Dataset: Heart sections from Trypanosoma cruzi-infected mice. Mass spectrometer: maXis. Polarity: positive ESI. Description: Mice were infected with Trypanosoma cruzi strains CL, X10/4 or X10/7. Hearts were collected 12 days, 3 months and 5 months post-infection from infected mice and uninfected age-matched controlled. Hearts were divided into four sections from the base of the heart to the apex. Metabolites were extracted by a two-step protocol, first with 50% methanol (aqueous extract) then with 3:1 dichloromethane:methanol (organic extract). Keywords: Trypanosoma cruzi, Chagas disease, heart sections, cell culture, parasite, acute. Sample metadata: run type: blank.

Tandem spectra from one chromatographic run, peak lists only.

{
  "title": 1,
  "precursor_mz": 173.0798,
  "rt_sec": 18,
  "peakList": [[84.960,999],[90.905,715],[92.902,137],[95.016,112],[95.086,109],[97.010,109],[102.973,147],[108.910,112],[115.041,115],[116.970,115],[121.971,134],[131.078,118],[135.055,115],[137.014,109],[142.985,179],[149.943,428],[156.965,109],[173.079,658]]
}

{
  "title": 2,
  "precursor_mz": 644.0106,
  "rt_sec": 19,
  "peakList": [[74.953,76],[245.141,67],[299.062,74],[308.921,81],[356.820,88],[359.243,69],[374.795,76],[400.169,98],[405.181,84],[425.173,79],[429.253,86],[501.283,100],[530.947,67],[550.665,76],[566.711,120],[566.835,115],[632.672,88],[644.014,999]]
}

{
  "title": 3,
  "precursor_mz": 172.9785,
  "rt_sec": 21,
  "peakList": [[74.954,172],[84.961,999],[90.906,209],[90.948,312],[91.959,191],[97.971,147],[102.972,368],[105.937,201],[113.965,233],[114.974,206],[118.947,231],[119.951,300],[128.950,277],[131.976,241],[136.953,152],[146.964,189],[149.943,268],[150.978,187]]
}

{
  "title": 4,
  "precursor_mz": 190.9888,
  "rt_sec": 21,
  "peakList": [[84.961,447],[88.953,258],[90.947,228],[91.956,152],[100.967,119],[118.945,169],[121.968,999],[122.973,159],[123.965,301],[129.942,238],[133.966,136],[134.976,261],[135.117,132],[150.983,169],[162.970,149],[167.965,126],[174.984,129],[186.933,175]]
}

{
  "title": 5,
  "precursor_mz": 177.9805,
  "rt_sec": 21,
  "peakList": [[78.999,197],[79.050,177],[83.089,157],[90.952,181],[91.054,999],[100.079,157],[105.046,153],[108.960,161],[112.990,278],[125.960,214],[128.941,161],[128.952,169],[131.000,250],[136.953,222],[150.984,342],[158.968,157],[166.960,165],[177.981,177]]
}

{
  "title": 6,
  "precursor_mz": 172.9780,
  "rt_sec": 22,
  "peakList": [[74.954,362],[84.959,999],[88.970,255],[89.940,310],[90.904,398],[105.938,482],[108.959,259],[114.972,836],[116.965,267],[118.942,295],[124.967,259],[126.928,271],[128.950,509],[130.982,458],[131.072,279],[136.955,370],[146.963,271],[149.944,326]]
}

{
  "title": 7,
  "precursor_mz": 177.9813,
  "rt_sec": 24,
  "peakList": [[74.954,194],[79.022,205],[84.958,194],[90.947,501],[91.054,999],[91.957,167],[92.059,384],[95.008,399],[100.913,160],[101.006,285],[114.952,171],[116.948,194],[119.053,243],[125.963,273],[130.938,201],[131.003,239],[134.955,186],[167.022,327]]
}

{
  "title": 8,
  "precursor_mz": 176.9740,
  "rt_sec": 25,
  "peakList": [[74.954,200],[78.997,215],[79.024,426],[80.941,185],[84.962,366],[90.948,942],[91.056,999],[91.952,241],[97.012,181],[107.950,309],[108.959,471],[117.936,192],[119.049,226],[125.006,343],[125.962,547],[131.005,200],[132.958,275],[136.949,411]]
}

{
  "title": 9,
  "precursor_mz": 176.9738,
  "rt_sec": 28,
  "peakList": [[78.996,278],[84.961,755],[90.950,999],[91.055,829],[97.009,200],[107.953,611],[108.959,474],[113.966,448],[117.936,204],[120.984,248],[125.963,488],[128.953,192],[131.976,329],[136.954,237],[148.986,170],[149.013,218],[153.959,274],[167.024,181]]
}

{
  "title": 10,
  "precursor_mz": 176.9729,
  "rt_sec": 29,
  "peakList": [[84.959,237],[89.941,224],[90.949,999],[91.054,795],[97.006,220],[99.005,284],[100.946,234],[107.950,284],[108.959,358],[118.960,204],[119.051,210],[125.024,200],[128.954,177],[135.944,264],[151.075,164],[153.957,521],[154.959,164],[167.025,157]]
}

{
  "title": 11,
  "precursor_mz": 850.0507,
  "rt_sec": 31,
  "peakList": [[90.015,67],[95.009,58],[183.956,68],[234.962,57],[245.937,322],[266.925,57],[319.945,70],[359.952,64],[431.953,77],[451.963,59],[543.963,110],[563.969,105],[655.983,70],[675.981,164],[693.987,68],[695.992,74],[807.999,999],[809.005,307]]
}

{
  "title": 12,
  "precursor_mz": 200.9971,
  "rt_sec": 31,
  "peakList": [[87.034,225],[89.942,174],[90.949,999],[108.963,276],[113.966,146],[125.964,320],[128.951,206],[129.986,171],[131.973,228],[132.972,171],[135.946,393],[142.071,159],[142.988,228],[146.970,162],[152.972,165],[153.958,390],[158.969,273],[176.979,355]]
}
